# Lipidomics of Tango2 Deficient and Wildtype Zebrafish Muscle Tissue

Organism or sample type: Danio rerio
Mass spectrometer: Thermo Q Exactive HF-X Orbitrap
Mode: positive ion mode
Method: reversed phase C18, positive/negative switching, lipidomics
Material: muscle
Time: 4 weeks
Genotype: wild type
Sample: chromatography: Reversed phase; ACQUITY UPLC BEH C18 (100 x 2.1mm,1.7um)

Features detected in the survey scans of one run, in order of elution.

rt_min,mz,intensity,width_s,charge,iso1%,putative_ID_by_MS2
8.78,766.5384,2.4e8,9,1,50,
8.78,872.5802,1.8e8,9,1,57,
8.78,816.5532,1.2e8,9,1,50,C47H79NO8P+
8.78,621.4879,9.9e7,8,1,46,
8.81,856.5836,2.4e8,11,1,55,C50H83NO8P+
8.85,852.5518,7.3e7,9,1,50,
8.89,830.5699,4.5e9,10,1,54,
8.89,806.5694,1.1e9,13,1,48,C46H81NO8P+
8.89,1584.1024,2.0e8,9,1,105,
8.89,1660.1335,1.2e8,8,1,108,
8.89,1636.1326,7.6e7,9,1,93,
8.92,754.5386,2.4e9,10,1,47,
8.92,1610.1183,1.8e8,9,1,96,
8.92,848.5799,1.2e8,13,1,54,C48H82NO9P [M+H]+
8.92,675.5438,1.0e8,10,1,46,SM 32:1;O2; C37H75N2O6P [M+H]+
8.92,1508.0704,8.9e7,8,1,88,
8.94,738.5075,8.5e7,9,1,44,C41H73NO8P+
8.96,838.5384,2.5e8,9,1,59,
8.96,1534.0869,2.0e8,8,1,96,
8.96,1560.1022,1.9e8,9,1,95,
8.96,697.5193,9.3e7,9,1,56,
8.96,597.4880,6.6e7,8,1,38,C39H65O4+
8.98,780.5543,4.3e9,9,1,49,PC 36:5; C44H78NO8P [M+H]+
8.98,860.5803,2.3e8,8,1,52,
8.98,810.5642,1.4e8,9,1,53,
8.98,1548.1018,7.2e7,8,1,87,
9.00,768.5544,8.5e8,17,1,48,
9.00,906.6012,4.5e8,8,1,59,
9.00,704.5227,8.6e7,18,1,43,C38H74NO8P [M+H]+
9.00,776.5595,7.3e7,8,1,51,C45H78NO7P [M+H]+
9.02,820.5850,3.2e8,8,1,52,C47H83NO8P+
9.05,880.5855,5.0e8,8,1,58,PC 44:11; C52H82NO8P [M+H]+
9.07,790.5751,8.7e7,8,1,52,C46H81NO7P+
9.09,856.5857,9.2e8,9,1,56,C50H83NO8P+
9.11,730.5386,5.3e8,12,1,45,PC 32:2; C40H76NO8P [M+H]+
9.13,792.5541,6.5e8,13,1,50,C45H79NO8P+
9.13,788.5232,5.0e8,8,1,49,
9.13,647.5038,2.4e8,8,1,47,
9.13,836.5804,2.1e8,8,1,54,
9.16,898.5963,1.7e8,8,1,61,
9.18,818.5698,5.5e8,9,1,51,C45H82NNaO8P+
9.18,832.5853,5.5e8,8,1,55,
9.18,597.4880,1.4e8,9,1,42,C39H65O4+
9.18,824.5799,6.7e7,9,1,54,C46H83NO9P+
9.20,738.5074,2.1e8,9,1,44,
9.20,796.5836,6.4e7,12,1,53,C45H83NO8P+
9.22,874.5962,6.3e8,8,1,56,
9.22,764.5592,9.1e7,11,1,53,PC O-36:6; C44H78NO7P [M+H]+
9.22,864.5538,8.7e7,8,1,61,C51H79NO8P+
9.26,780.5544,7.2e9,9,1,49,C44H78NO8P [M+H]+
9.26,1560.1021,6.1e8,7,1,97,
9.29,806.5699,4.9e9,9,1,52,PC 38:6; C46H80NO8P [M+H]+
9.29,1586.1180,6.2e8,8,1,99,
9.29,1612.1333,2.1e8,8,1,105,
9.29,838.5382,1.0e8,8,1,57,
9.31,886.5960,2.7e8,8,1,58,
9.31,1536.1023,1.6e8,13,1,92,
9.33,814.5387,1.1e8,9,1,56,
9.37,850.5963,2.9e8,8,1,53,
9.40,756.5544,6.7e9,9,1,47,
9.40,1512.1026,7.5e8,8,1,95,
9.42,1538.1180,1.2e9,8,1,93,
9.42,721.5860,7.5e7,9,1,46,
9.46,782.5699,8.0e9,12,1,49,
9.46,1564.1329,8.4e8,10,1,95,
9.48,908.6169,7.6e7,8,1,56,
9.50,764.5231,3.2e8,8,1,51,C43H75NO8P+
9.50,738.5076,2.0e8,6,1,48,C41H73NO8P+
9.50,623.5039,1.8e8,6,1,44,
9.50,597.4882,1.2e8,8,1,43,C39H65O4+
9.52,822.6008,1.4e8,8,1,59,C47H85NO8P+
9.52,613.4829,6.6e7,6,1,47,C39H64O5 [M+H]+
9.55,900.6119,7.7e8,8,1,60,
9.55,794.5702,6.5e8,8,1,50,C45H81NO8P+
9.57,1706.1766,7.8e7,6,1,113,
9.59,1600.1348,1.1e8,9,1,109,
9.61,806.5701,9.4e9,10,1,52,C46H81NO8P+
9.61,1612.1339,1.5e9,8,1,102,
9.63,1638.1493,9.8e8,8,1,107,
9.63,1588.1338,3.2e8,14,1,103,
9.63,1550.1185,9.5e7,14,1,96,
9.65,832.5857,4.9e9,11,1,54,C48H82NO8P [M+H]+
9.65,1664.1652,2.2e8,8,1,103,
9.65,790.5751,7.4e7,11,1,59,PC O-38:7; C46H80NO7P [M+H]+
9.65,1546.0861,6.2e7,10,1,89,
9.67,1576.1342,2.5e8,8,1,92,
9.67,714.5072,7.0e7,9,1,42,C39H73NO8P+
9.69,1602.1484,1.8e8,9,1,96,
9.69,764.5595,7.9e7,6,1,48,PC O-36:6; C44H78NO7P [M+H]+
9.69,1480.0394,6.1e7,5,1,74,
9.72,740.5230,3.3e8,9,1,52,
9.72,599.5038,2.4e8,9,1,44,
9.72,812.5799,1.7e8,6,1,50,
9.72,778.5751,1.5e8,8,1,51,
9.74,770.5701,2.3e9,8,1,50,C43H80NO8P [M+H]+
9.74,794.5698,8.0e8,6,1,52,C45H80NO8P [M+H]+
9.74,858.6020,4.3e8,8,1,55,C50H84NO8P [M+H]+
9.74,838.5960,4.0e8,6,1,53,
9.74,735.6018,8.0e7,8,1,41,
9.76,744.5542,2.8e8,23,1,46,C41H78NO8P [M+H]+
9.76,570.5476,1.8e8,6,1,38,
9.78,718.5384,1.4e8,9,1,41,
9.80,766.5747,1.4e9,7,1,49,PC O-36:5; C44H80NO7P [M+H]+
9.80,706.5384,1.1e9,6,1,44,
9.80,792.5903,3.4e8,7,1,53,C46H83NO7P+
9.80,876.6116,2.9e8,6,1,56,
9.82,764.5229,9.9e8,9,1,47,
9.82,623.5036,5.5e8,9,1,45,
9.82,1554.0524,1.3e8,6,1,98,
9.82,1528.0373,1.3e8,6,1,93,
9.82,902.6270,9.2e7,7,1,53,
9.82,1488.1019,7.1e7,7,1,88,C82H157N2O16P2+
9.82,826.5952,6.7e7,14,1,52,
9.84,790.5385,6.5e8,10,1,51,C45H77NO8P+
9.84,649.5193,3.2e8,10,1,50,
9.86,782.5698,3.0e9,9,1,49,
9.88,732.5541,2.4e9,12,1,44,
9.88,1514.1176,2.2e8,7,1,91,
9.88,1590.1489,1.5e8,7,1,94,
9.88,1565.1373,1.1e8,9,1,137,
9.88,1602.1498,9.9e7,7,1,95,
9.90,808.5855,2.4e9,9,1,51,
9.90,820.5854,2.0e9,9,1,52,C47H82NO8P [M+H]+
9.90,1540.1334,2.8e8,7,1,88,
9.90,835.6043,2.6e8,10,1,29,
9.90,1552.1341,1.5e8,9,1,95,
9.90,1464.1004,1.2e8,10,1,91,
9.90,1616.1640,8.8e7,7,1,100,
9.90,1485.1400,8.4e7,7,1,97,
9.90,1628.1651,7.9e7,7,1,104,
9.92,703.5751,1.6e9,7,1,43,
9.92,1435.1239,1.2e8,7,1,79,
9.92,1511.1564,7.7e7,6,1,93,
9.92,1406.1448,5.7e7,5,1,84,
9.94,722.5122,1.2e8,6,1,42,C41H73NO7P+
9.94,748.5280,6.8e7,7,1,48,C43H75NO7P+
9.96,738.6473,4.4e8,6,1,45,
9.96,742.5750,1.8e8,6,1,49,PC O-34:3; C42H80NO7P [M+H]+
9.96,1461.1398,1.1e8,7,1,95,
9.98,852.6117,6.7e8,6,1,55,
9.98,1490.1178,2.7e8,9,1,90,
9.98,790.5754,1.6e8,6,1,53,C46H81NO7P+
9.98,1610.1760,7.9e7,6,1,96,
10.03,758.5699,9.7e9,9,1,47,PC 34:2; C42H80NO8P [M+H]+
10.03,1516.1335,1.4e9,7,1,95,
10.03,1578.1502,1.1e8,14,1,102,
10.05,1542.1492,1.1e9,7,1,98,
10.09,784.5857,6.3e9,10,1,49,
10.09,1568.1644,4.5e8,6,1,94,
10.09,627.5350,7.0e7,7,1,48,
10.09,1478.1184,5.9e7,7,1,78,
10.11,1576.1717,2.2e8,6,1,105,
10.11,740.5230,1.7e8,7,1,46,C41H75NO8P+
10.11,1550.1561,1.7e8,7,1,99,
10.11,599.5039,1.0e8,7,1,42,
10.11,780.5913,7.7e7,15,1,47,C45H82NO7P [M+H]+
10.13,792.5909,2.7e9,6,1,51,PC O-38:6; C46H82NO7P [M+H]+
10.13,818.6065,3.7e8,7,1,52,PC O-40:7; C48H84NO7P [M+H]+
10.13,766.5386,2.4e8,7,1,50,C43H77NO8P+
10.13,1592.1653,1.8e8,11,1,98,
10.13,625.5195,1.3e8,7,1,42,C41H70O5 [M+H-H2O]+
10.13,1584.1784,6.8e7,6,1,91,
10.15,1600.1714,1.2e8,6,1,99,
10.15,860.6172,1.0e8,7,1,66,
10.15,902.6277,7.7e7,7,1,60,
10.15,682.5625,6.3e7,6,1,49,
10.17,808.5859,3.3e9,7,1,52,
10.17,796.5855,4.1e8,7,1,53,C45H83NO8P+
10.17,577.5196,1.2e8,6,1,40,C37H69O4+
10.17,823.6047,1.0e8,7,1,44,
10.17,1616.1661,8.4e7,6,1,97,
10.17,1555.1548,5.8e7,10,-,-,
10.19,717.5911,1.7e8,6,1,42,SM 35:1;O2; C40H81N2O6P [M+H]+
10.21,834.6013,8.1e8,11,1,52,PC 40:6; C48H84NO8P [M+H]+
10.21,732.5544,6.6e8,9,1,45,
10.21,741.5911,3.2e8,6,1,48,
10.21,846.6010,9.7e7,7,1,51,
10.23,748.5282,5.6e8,7,1,48,
10.25,720.5541,9.6e8,9,1,43,C39H79NO8P+
10.25,774.5443,2.4e8,9,1,50,C45H77NO7P+
10.25,705.5909,2.3e8,7,1,43,SM 34:0;O2; C39H81N2O6P [M+H]+
10.25,778.5388,1.8e8,16,1,50,
10.25,1595.1818,6.4e7,15,1,51,
10.27,753.6136,8.3e8,7,1,45,
10.27,1504.1342,1.4e8,7,1,93,
10.27,716.5232,9.7e7,9,1,41,C39H75NO8P+
10.27,637.5195,9.5e7,16,1,45,
10.27,575.5037,8.6e7,9,1,46,C37H67O4+
10.27,852.6116,8.6e7,10,1,48,
10.27,1537.1950,7.7e7,6,1,82,
10.29,742.5387,2.6e8,7,1,46,C39H78NNaO8P+
10.29,1530.1494,2.4e8,7,1,102,
10.29,601.5194,2.1e8,7,1,40,C39H70O5 [M+H-H2O]+
10.29,513.5374,1.6e8,9,1,38,
10.29,271.3126,1.1e8,7,1,18,
10.29,1570.1726,1.0e8,7,1,37,
10.31,746.5700,2.4e9,10,1,45,
10.31,1556.1656,2.1e8,6,1,96,
10.31,1518.1524,1.5e8,6,1,90,
10.31,1492.1386,1.1e8,6,1,78,
